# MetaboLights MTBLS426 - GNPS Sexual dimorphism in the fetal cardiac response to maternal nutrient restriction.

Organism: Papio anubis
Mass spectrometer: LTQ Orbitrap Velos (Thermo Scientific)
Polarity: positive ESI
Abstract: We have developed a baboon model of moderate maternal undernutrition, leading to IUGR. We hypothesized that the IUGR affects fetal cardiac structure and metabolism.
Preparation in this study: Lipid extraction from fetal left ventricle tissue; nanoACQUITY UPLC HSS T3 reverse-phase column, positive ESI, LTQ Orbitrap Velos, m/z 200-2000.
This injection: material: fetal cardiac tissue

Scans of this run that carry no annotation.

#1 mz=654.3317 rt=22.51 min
(149.9147, 4)
(150.9368, 5)
(172.2007, 4)
(174.0918, 19)
(184.0733, 100)
(185.0772, 10)
(186.0769, 17)
(216.1017, 38)
(216.1268, 4)
(234.1124, 25)
(267.2672, 6)
(272.0681, 9)
(290.1408, 5)
(296.0693, 5)
(314.0787, 32)
(332.0905, 17)
(332.2927, 5)
(341.3039, 28)
(352.3990, 4)
(365.2337, 4)
(369.1806, 13)
(370.1068, 18)
(388.1160, 81)
(395.3152, 91)
(447.3574, 5)
(513.3651, 20)
(525.1796, 9)
(556.4014, 14)
(574.4165, 5)
(581.2431, 33)
(598.2672, 17)
(637.3045, 20)
(652.3348, 4)

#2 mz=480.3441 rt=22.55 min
(104.0039, 100)
(124.9122, 21)
(166.1414, 5)
(181.0534, 73)
(184.0628, 22)
(195.1094, 14)
(231.1221, 6)
(240.1031, 89)
(241.1578, 7)
(251.1651, 4)
(276.0983, 4)
(281.2126, 33)
(283.2670, 20)
(308.2927, 8)
(311.2910, 4)
(326.3758, 4)
(339.3828, 62)
(342.4034, 6)
(365.7157, 4)
(367.2427, 5)
(377.3393, 8)
(382.9441, 4)
(393.8213, 8)
(417.1646, 8)
(420.3130, 12)
(421.3645, 29)
(424.4474, 9)
(435.4651, 15)
(439.3291, 6)
(445.4243, 8)
(448.2967, 4)
(458.8023, 11)
(461.1457, 10)
(462.3894, 76)
(463.5182, 31)
(472.0392, 10)

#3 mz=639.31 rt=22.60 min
(337.0243, 2)
(338.0260, 2)
(339.0284, 2)
(393.0869, 5)
(394.0900, 8)
(395.0916, 8)
(471.1222, 3)
(526.1832, 15)
(527.1862, 29)
(582.2461, 21)
(583.2486, 100)
(639.3121, 15)

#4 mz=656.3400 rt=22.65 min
(95.0633, 4)
(105.0714, 5)
(107.0492, 4)
(133.0648, 38)
(174.9326, 3)
(184.0733, 100)
(218.1168, 7)
(236.1327, 6)
(238.2219, 3)
(251.1393, 4)
(283.1374, 3)
(295.0867, 4)
(295.8781, 4)
(297.2552, 4)
(313.7700, 3)
(316.0929, 5)
(331.9409, 4)
(341.3048, 46)
(390.1289, 13)
(395.3178, 12)
(401.9776, 4)
(425.3268, 15)
(447.3466, 16)
(468.8068, 4)
(487.7423, 4)
(489.3561, 4)
(507.3691, 17)
(515.3738, 60)
(527.3751, 4)
(581.2253, 4)
(582.7339, 3)
(583.2468, 6)
(639.3077, 4)

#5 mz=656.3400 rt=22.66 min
(341.4073, 5)
(515.5109, 19)
(638.7139, 12)
(639.4955, 100)

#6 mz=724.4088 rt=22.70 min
(96.8694, 3)
(105.0203, 3)
(107.0847, 4)
(119.0859, 5)
(136.8341, 3)
(139.1039, 3)
(176.1229, 3)
(176.8590, 3)
(184.0731, 100)
(196.8307, 3)
(203.1778, 3)
(225.9656, 3)
(234.8951, 3)
(266.2841, 7)
(322.0041, 3)
(329.1446, 3)
(341.3033, 18)
(361.2737, 17)
(364.2596, 9)
(372.4453, 3)
(415.9958, 4)
(458.8718, 3)
(461.9967, 3)
(492.0474, 3)
(499.3181, 3)
(526.1614, 3)
(621.6537, 3)
(687.6779, 3)

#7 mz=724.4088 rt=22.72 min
(184.0283, 18)
(341.4016, 12)
(361.3347, 38)
(364.3468, 100)
(426.3192, 4)
(439.5367, 11)
(482.7225, 7)
(486.1879, 4)
(508.5164, 5)
(524.6095, 4)
(539.6124, 15)
(565.4392, 4)
(583.5894, 35)
(599.5715, 5)
(606.5590, 7)
(625.9291, 4)
(626.6575, 7)
(636.9344, 4)
(637.5641, 7)
(638.6334, 6)
(647.7288, 4)
(652.6161, 4)
(664.5598, 5)
(665.5108, 20)
(674.5908, 10)
(681.6301, 5)
(682.4951, 4)
(688.6384, 10)
(692.5532, 11)
(694.5640, 4)
(705.8339, 9)
(706.5728, 100)
(707.5730, 8)
(714.8929, 6)
(715.9600, 5)
(716.7107, 5)

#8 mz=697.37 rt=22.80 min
(138.1031, 5)
(184.0730, 57)
(185.0778, 7)
(250.2941, 5)
(341.3062, 6)
(347.0377, 5)
(360.3399, 4)
(376.9383, 4)
(512.4012, 21)
(525.1794, 18)
(557.1622, 5)
(581.2429, 100)
(637.3030, 31)
(659.2850, 12)

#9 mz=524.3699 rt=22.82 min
(141.0701, 4)
(227.0472, 5)
(239.0471, 29)
(283.1097, 4)
(295.1098, 4)
(337.0242, 5)
(393.0872, 4)
(413.0555, 10)
(469.1179, 100)
(470.1209, 3)

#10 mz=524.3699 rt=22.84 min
(184.0788, 15)
(239.0846, 3)
(413.1590, 3)
(469.2506, 100)
(506.5145, 13)

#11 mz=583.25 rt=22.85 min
(147.1168, 1)
(337.0234, 3)
(338.0278, 4)
(339.0289, 3)
(393.0868, 4)
(394.0893, 8)
(395.0914, 9)
(470.1209, 3)
(471.1234, 5)
(525.1774, 1)
(526.1837, 15)
(527.1856, 52)
(583.2481, 100)

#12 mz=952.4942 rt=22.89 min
(341.2940, 86)
(395.4411, 12)
(425.3727, 79)
(465.5062, 40)
(477.4974, 24)
(491.4135, 16)
(501.4731, 12)
(519.4564, 100)
(520.5154, 16)
(531.5573, 17)
(545.4567, 29)
(549.4627, 39)
(563.5065, 47)
(566.4598, 15)
(588.4897, 30)
(603.5534, 10)
(621.4770, 14)
(632.4690, 24)
(642.5442, 36)
(643.6063, 13)
(654.5542, 27)
(659.4823, 10)
(660.5668, 24)
(668.5474, 14)
(672.5993, 14)
(686.5287, 17)
(690.6514, 14)
(693.5850, 14)
(811.5834, 76)
(816.5291, 12)
(834.6476, 24)
(842.6776, 13)
(916.7666, 11)
(918.4622, 16)
(933.6104, 10)
(934.6807, 66)

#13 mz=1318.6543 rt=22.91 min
(357.6858, 13)
(451.4528, 41)
(467.5130, 8)
(547.3552, 33)
(567.6136, 9)
(610.6050, 5)
(646.5516, 10)
(659.6074, 27)
(661.6141, 19)
(679.4699, 28)
(682.3698, 54)
(750.7035, 20)
(780.3716, 20)
(781.5922, 4)
(807.0214, 10)
(895.7487, 6)
(948.1682, 11)
(951.9057, 57)
(973.1366, 18)
(976.8948, 21)
(978.5522, 8)
(995.0565, 20)
(1017.8976, 35)
(1019.2986, 19)
(1033.9098, 45)
(1034.7880, 43)
(1035.9106, 25)
(1096.7363, 35)
(1135.8469, 9)
(1151.5586, 12)
(1198.2156, 28)
(1218.8604, 19)
(1243.0024, 17)
(1259.3828, 19)
(1298.9718, 17)
(1300.9987, 100)

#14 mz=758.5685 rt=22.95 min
(184.0019, 100)
(283.2836, 20)
(617.6266, 6)
(659.4384, 7)
(698.5552, 5)
(699.4538, 9)
(700.5416, 2)
(740.5587, 13)
(741.6931, 34)

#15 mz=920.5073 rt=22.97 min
(284.7574, 7)
(341.3474, 44)
(425.4087, 23)
(465.5237, 8)
(477.5135, 6)
(503.4829, 6)
(519.6310, 11)
(549.5516, 7)
(571.7019, 6)
(577.6317, 7)
(589.6120, 28)
(603.6657, 12)
(613.6649, 6)
(642.4865, 6)
(660.5524, 5)
(661.5134, 14)
(668.5983, 5)
(669.6437, 6)
(672.5743, 5)
(675.7302, 5)
(688.4862, 7)
(705.6408, 7)
(712.5838, 22)
(730.6082, 15)
(735.7607, 12)
(736.7509, 6)
(779.6531, 51)
(784.7394, 5)
(802.6927, 22)
(860.8795, 5)
(868.6926, 8)
(884.6649, 14)
(886.7838, 23)
(888.7214, 10)
(902.6404, 100)
(903.7015, 6)

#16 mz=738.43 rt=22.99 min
(183.9817, 17)
(378.4267, 9)
(426.1214, 4)
(439.5275, 6)
(440.3946, 8)
(471.5355, 5)
(472.3012, 6)
(482.7109, 6)
(493.7714, 6)
(514.7770, 8)
(547.6186, 7)
(553.6143, 27)
(579.6970, 5)
(597.6115, 69)
(615.6269, 5)
(620.6703, 5)
(621.6935, 5)
(634.7957, 5)
(637.5206, 11)
(640.7194, 8)
(651.5667, 38)
(659.6741, 4)
(666.5889, 6)
(670.6140, 5)
(678.5330, 9)
(679.5276, 14)
(680.5784, 10)
(682.1135, 6)
(684.6285, 6)
(688.7104, 19)
(702.5349, 25)
(704.7715, 6)
(706.6890, 19)
(720.6137, 100)
(729.0197, 7)
(730.1577, 11)

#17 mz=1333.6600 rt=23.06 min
(463.2520, 19)
(488.5193, 4)
(629.3461, 11)
(642.0853, 18)
(659.5949, 20)
(676.8381, 5)
(681.6247, 38)
(682.8303, 8)
(695.5824, 16)
(697.5499, 50)
(745.0589, 15)
(903.6212, 12)
(947.8475, 7)
(1002.5667, 20)
(1015.1884, 33)
(1016.0346, 100)
(1051.7598, 6)
(1070.3156, 12)
(1115.1359, 18)
(1121.9353, 26)
(1161.9569, 15)
(1179.6907, 8)
(1215.9000, 18)
(1235.5643, 80)
(1266.0391, 10)
(1272.7450, 11)
(1280.6066, 5)
(1291.1021, 14)
(1297.8613, 22)
(1311.9052, 7)
(1315.9849, 72)
(1317.7529, 12)

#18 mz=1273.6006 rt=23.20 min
(469.1791, 4)
(525.2151, 13)
(581.2916, 49)
(637.3625, 100)

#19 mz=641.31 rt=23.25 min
(133.0653, 3)
(184.0756, 2)
(251.1252, 3)
(339.0240, 4)
(340.0303, 5)
(341.0362, 3)
(341.3046, 5)
(342.3083, 8)
(367.8794, 2)
(387.8665, 2)
(395.0924, 8)
(396.0947, 9)
(397.0931, 7)
(472.1266, 5)
(473.1278, 3)
(498.3050, 2)
(527.1854, 6)
(528.1886, 20)
(529.1916, 32)
(583.2604, 3)
(584.2516, 32)
(585.2537, 100)
(641.3115, 9)

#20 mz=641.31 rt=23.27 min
(277.2713, 2)
(342.3842, 8)
(390.3900, 3)
(391.3886, 7)
(392.4265, 2)
(393.4510, 5)
(499.6056, 6)
(500.5963, 19)
(517.5058, 4)
(528.4312, 5)
(581.6387, 3)
(582.5898, 3)
(583.4843, 5)
(584.4129, 39)
(585.4219, 100)
(586.3036, 4)
(609.5727, 2)
(623.5598, 11)

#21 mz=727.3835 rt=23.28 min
(98.8511, 3)
(128.8817, 3)
(184.0731, 58)
(185.0768, 5)
(216.2264, 3)
(256.2183, 3)
(268.3384, 3)
(313.1215, 5)
(369.1822, 28)
(391.4006, 3)
(456.7592, 4)
(550.8998, 4)
(557.2036, 17)
(613.2682, 72)
(645.0721, 3)
(669.3310, 100)
(727.3735, 10)

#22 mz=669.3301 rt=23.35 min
(283.2524, 6)
(369.2203, 5)
(370.2463, 5)
(425.5032, 5)
(529.4554, 11)
(557.3869, 3)
(558.3571, 8)
(613.3662, 16)
(614.3972, 100)
(652.5769, 4)
(653.6448, 10)

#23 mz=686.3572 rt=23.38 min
(184.0070, 55)
(364.4189, 10)
(386.4161, 9)
(401.4033, 7)
(419.9970, 7)
(431.3129, 16)
(446.2418, 6)
(447.3831, 6)
(459.4748, 22)
(519.4851, 8)
(544.6641, 14)
(545.5812, 61)
(546.3415, 7)
(548.5149, 5)
(559.7850, 11)
(562.4834, 5)
(571.8066, 11)
(576.1309, 10)
(579.2011, 6)
(582.5431, 7)
(588.6143, 15)
(589.6459, 6)
(606.7081, 7)
(619.3406, 6)
(620.3071, 6)
(626.5691, 8)
(627.6245, 42)
(628.7137, 9)
(636.6678, 7)
(641.6710, 6)
(643.5114, 18)
(647.5090, 6)
(654.6082, 24)
(668.5009, 99)
(669.5074, 100)
(677.4490, 24)

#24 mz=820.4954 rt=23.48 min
(99.0437, 3)
(105.0701, 2)
(129.0542, 2)
(173.0806, 27)
(177.0906, 5)
(179.1436, 3)
(184.0731, 100)
(185.0768, 4)
(219.0859, 3)
(266.2839, 9)
(297.1331, 12)
(313.2742, 3)
(325.1256, 3)
(364.2614, 13)
(457.2430, 3)
(637.4795, 3)

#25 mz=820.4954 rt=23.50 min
(183.9481, 7)
(266.3140, 8)
(296.1208, 2)
(297.1678, 7)
(303.2012, 3)
(311.2273, 2)
(314.1719, 3)
(321.2078, 3)
(325.1799, 4)
(339.1488, 2)
(341.2490, 2)
(349.3146, 2)
(364.2913, 71)
(420.2585, 3)
(438.2134, 6)
(439.3044, 3)
(448.1729, 4)
(457.2824, 18)
(466.2025, 4)
(536.4458, 8)
(580.3256, 11)
(596.5906, 2)
(635.7670, 6)
(658.5283, 2)
(660.5004, 5)
(661.5840, 4)
(679.6493, 16)
(702.4566, 7)
(744.5878, 3)
(760.4135, 3)
(761.6434, 13)
(770.6756, 3)
(784.6331, 14)
(788.7040, 7)
(802.5587, 100)
(803.4480, 6)

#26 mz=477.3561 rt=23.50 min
(91.0539, 3)
(95.0852, 9)
(97.1009, 3)
(109.0646, 14)
(109.1010, 6)
(119.0490, 3)
(123.1166, 4)
(137.0596, 100)
(193.0864, 4)
(267.2694, 2)
(341.3050, 5)
(395.3160, 5)
(477.3568, 26)

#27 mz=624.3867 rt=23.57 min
(183.9561, 3)
(341.3086, 100)
(421.3781, 3)
(464.3518, 5)
(482.4491, 10)
(483.4343, 35)
(581.3999, 7)
(606.4717, 12)

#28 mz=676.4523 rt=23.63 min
(184.0427, 100)
(491.5464, 4)
(535.4508, 5)
(583.3831, 6)
(626.4849, 35)
(633.5286, 6)
(644.5698, 3)
(658.5809, 13)

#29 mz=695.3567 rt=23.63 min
(126.9054, 3)
(184.0732, 100)
(185.0767, 11)
(305.9268, 3)
(356.7459, 3)
(451.6712, 3)
(614.3931, 3)
(616.5639, 3)

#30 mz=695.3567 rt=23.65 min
(184.0651, 64)
(185.1171, 7)
(311.3231, 7)
(313.3336, 7)
(325.2234, 9)
(409.9417, 12)
(439.5090, 9)
(455.2090, 8)
(466.4442, 15)
(552.6844, 8)
(553.5818, 12)
(554.4859, 35)
(561.1186, 13)
(569.6075, 11)
(571.6038, 41)
(574.5668, 8)
(592.7264, 7)
(597.6141, 19)
(610.2139, 10)
(612.1952, 9)
(618.0232, 8)
(629.7037, 8)
(635.4939, 19)
(636.6881, 12)
(637.7050, 21)
(639.3541, 9)
(650.7003, 7)
(652.6588, 17)
(660.8304, 7)
(663.8089, 32)
(673.8719, 17)
(677.5240, 100)
(678.8312, 20)
(683.1110, 33)
(686.5438, 32)
(687.1583, 29)

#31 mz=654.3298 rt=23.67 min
(173.0448, 3)
(184.0923, 3)
(263.2069, 3)
(283.3232, 4)
(341.3318, 17)
(356.2309, 2)
(364.4166, 4)
(386.2805, 2)
(388.1230, 5)
(390.3744, 2)
(392.3898, 39)
(469.4856, 2)
(495.3832, 2)
(513.4315, 32)
(546.5389, 3)
(556.4003, 3)
(564.5012, 9)
(595.5245, 8)
(596.5107, 3)
(608.5698, 4)
(618.4856, 4)
(619.5749, 3)
(622.7361, 4)
(636.4913, 28)
(637.4304, 100)
(645.7959, 3)

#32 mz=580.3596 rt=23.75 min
(439.3933, 100)
(525.2466, 14)
(562.3932, 49)

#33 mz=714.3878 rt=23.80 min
(181.0249, 3)
(184.0733, 52)
(245.0947, 3)
(283.1089, 4)
(283.2617, 2)
(313.1204, 9)
(341.3036, 2)
(369.1826, 48)
(531.3600, 3)
(557.2057, 27)
(613.2684, 94)
(669.3312, 100)

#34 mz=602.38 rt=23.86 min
(239.1221, 24)
(364.3350, 100)
(392.4189, 7)
(461.5251, 12)
(504.4939, 2)
(559.4672, 8)
(584.4918, 21)

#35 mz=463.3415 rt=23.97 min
(81.0246, 3)
(111.1007, 4)
(122.9876, 8)
(137.1419, 9)
(160.9230, 11)
(179.0998, 16)
(183.1828, 3)
(185.2253, 3)
(193.2095, 3)
(197.1629, 7)
(239.2490, 4)
(262.2715, 4)
(267.3163, 47)
(276.3240, 10)
(279.3448, 3)
(283.3431, 3)
(306.3532, 3)
(334.8132, 4)
(343.8017, 3)
(361.4229, 4)
(377.3302, 3)
(378.6792, 3)
(389.1946, 15)
(403.3624, 36)
(404.4836, 4)
(423.3893, 3)
(426.7881, 3)
(428.3861, 9)
(431.3335, 8)
(432.6656, 3)
(433.4759, 3)
(441.0513, 5)
(445.4587, 94)
(446.3743, 100)
(447.5251, 5)
(454.8463, 3)

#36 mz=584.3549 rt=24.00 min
(141.8909, 20)
(341.3831, 16)
(443.3876, 100)
(482.4594, 8)
(566.4999, 3)
(567.4720, 5)

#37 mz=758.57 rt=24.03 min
(183.9980, 100)
(573.6593, 7)
(617.5806, 5)
(698.6785, 3)
(699.5295, 19)
(700.5799, 3)
(708.6246, 4)
(740.5002, 14)

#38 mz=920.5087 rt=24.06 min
(341.4053, 54)
(392.3456, 12)
(425.3861, 32)
(465.5554, 9)
(477.4429, 8)
(491.4478, 7)
(559.6398, 10)
(566.4877, 12)
(571.4229, 8)
(585.4641, 5)
(589.5562, 19)
(603.6150, 6)
(604.4830, 6)
(612.6245, 6)
(622.5405, 5)
(632.5135, 8)
(643.5776, 5)
(658.6058, 6)
(660.6591, 8)
(661.5757, 6)
(669.5687, 6)
(694.5710, 10)
(712.5355, 14)
(730.4999, 13)
(735.6774, 17)
(779.6116, 37)
(784.5773, 8)
(802.5542, 22)
(810.5685, 5)
(820.5027, 8)
(860.7990, 8)
(861.6058, 10)
(884.7047, 5)
(886.7161, 15)
(888.5082, 6)
(902.6494, 100)

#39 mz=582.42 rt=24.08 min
(133.0860, 5)
(283.2631, 100)
(341.3048, 2)
(439.3420, 4)
(440.3450, 5)
(441.3489, 26)
(526.1833, 9)

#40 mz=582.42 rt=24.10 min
(283.2663, 34)
(439.4364, 11)
(440.4912, 10)
(441.4400, 60)
(524.4862, 10)
(525.3671, 3)
(526.3186, 21)
(564.4803, 42)
(565.5204, 100)
